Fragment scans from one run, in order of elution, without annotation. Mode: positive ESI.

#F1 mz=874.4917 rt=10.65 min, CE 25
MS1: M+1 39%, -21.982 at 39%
Mass | norm. int.
488.186 | 100.0
468.219 | 96.9
828.483 | 87.0
443.254 | 70.4
463.223 | 70.3
785.446 | 49.6
815.504 | 40.2
667.532 | 37.3
229.950 | 25.8
247.961 | 24.2
162.956 | 24.0
544.209 | 21.3
486.301 | 19.8
506.266 | 19.0
575.498 | 17.8
411.185 | 12.8
144.887 | 11.4
486.226 | 11.4

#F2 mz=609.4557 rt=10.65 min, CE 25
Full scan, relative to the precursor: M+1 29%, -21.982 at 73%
Mass | norm. int.
341.213 | 100.0
609.455 | 78.8
291.231 | 4.1
420.719 | 2.3
509.251 | 2.2
591.504 | 2.1
343.317 | 2.1

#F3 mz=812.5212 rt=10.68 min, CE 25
Mass | norm. int.
184.074 | 100.0
812.512 | 5.1
86.097 | 4.6
125.001 | 2.4

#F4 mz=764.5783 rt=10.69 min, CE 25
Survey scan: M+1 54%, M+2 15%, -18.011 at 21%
Mass | norm. int.
102.129 | 100.0
330.081 | 3.5
623.504 | 3.1

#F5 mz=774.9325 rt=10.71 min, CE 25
Mass | norm. int.
184.074 | 100.0
86.097 | 4.3
352.063 | 3.2
774.931 | 2.7
125.000 | 2.1

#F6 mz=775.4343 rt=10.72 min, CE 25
Mass | norm. int.
184.074 | 100.0
352.063 | 11.2
185.078 | 5.9
86.097 | 4.9
775.430 | 4.6
125.000 | 2.3

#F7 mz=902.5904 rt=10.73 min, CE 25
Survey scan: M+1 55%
Mass | norm. int.
834.602 | 100.0
651.535 | 70.1
775.528 | 50.9
146.982 | 34.7
629.553 | 15.1
86.097 | 12.5
528.349 | 3.3
491.255 | 2.5
603.540 | 2.4

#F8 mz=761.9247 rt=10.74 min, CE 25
Mass | norm. int.
184.074 | 100.0
352.063 | 15.3
185.078 | 14.4
761.924 | 12.4
86.097 | 3.7
264.270 | 2.1

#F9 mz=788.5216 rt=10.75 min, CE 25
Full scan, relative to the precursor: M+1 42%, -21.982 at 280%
Mass | norm. int.
788.519 | 100.0
184.074 | 35.3
185.078 | 7.0
504.249 | 6.8
439.224 | 6.4
167.980 | 5.8
185.991 | 3.4
745.479 | 3.4
443.253 | 2.6
508.279 | 2.5
186.079 | 2.5
329.245 | 2.2
325.213 | 1.6
86.097 | 1.6
197.120 | 1.4
461.205 | 1.2
125.001 | 1.0
197.143 | 0.8

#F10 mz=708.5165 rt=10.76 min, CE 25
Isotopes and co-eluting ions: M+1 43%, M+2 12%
Mass | norm. int.
607.395 | 100.0
551.331 | 99.2
663.457 | 84.3
495.268 | 74.0
439.205 | 9.9
137.827 | 2.6
655.802 | 2.4
110.925 | 2.4
305.870 | 2.2

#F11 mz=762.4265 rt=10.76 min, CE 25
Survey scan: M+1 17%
Mass | norm. int.
184.074 | 100.0
352.063 | 81.9
762.425 | 30.1
185.078 | 19.4
132.988 | 7.2
353.065 | 5.8
753.416 | 5.6
86.097 | 5.0
752.912 | 4.2
242.065 | 3.8
186.078 | 3.4
120.004 | 3.2
125.000 | 2.6
226.069 | 2.2
264.046 | 2.0

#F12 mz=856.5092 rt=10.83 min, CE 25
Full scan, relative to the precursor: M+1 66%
Mass | norm. int.
788.521 | 100.0
439.222 | 3.7
504.250 | 2.7
769.478 | 2.6
167.981 | 2.6
643.533 | 2.1

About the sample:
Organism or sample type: Mus musculus
Acquired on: Thermo Q Exactive Plus Orbitrap
Sample: genotype: wild type; treatment: normal diet; material: liver; method: positive mode, reversed phase C18; time: 16 weeks; chromatography: Reversed phase; ACQUITY UPLC CSH C18 (100 x 2.1mm,1.7um)
Study: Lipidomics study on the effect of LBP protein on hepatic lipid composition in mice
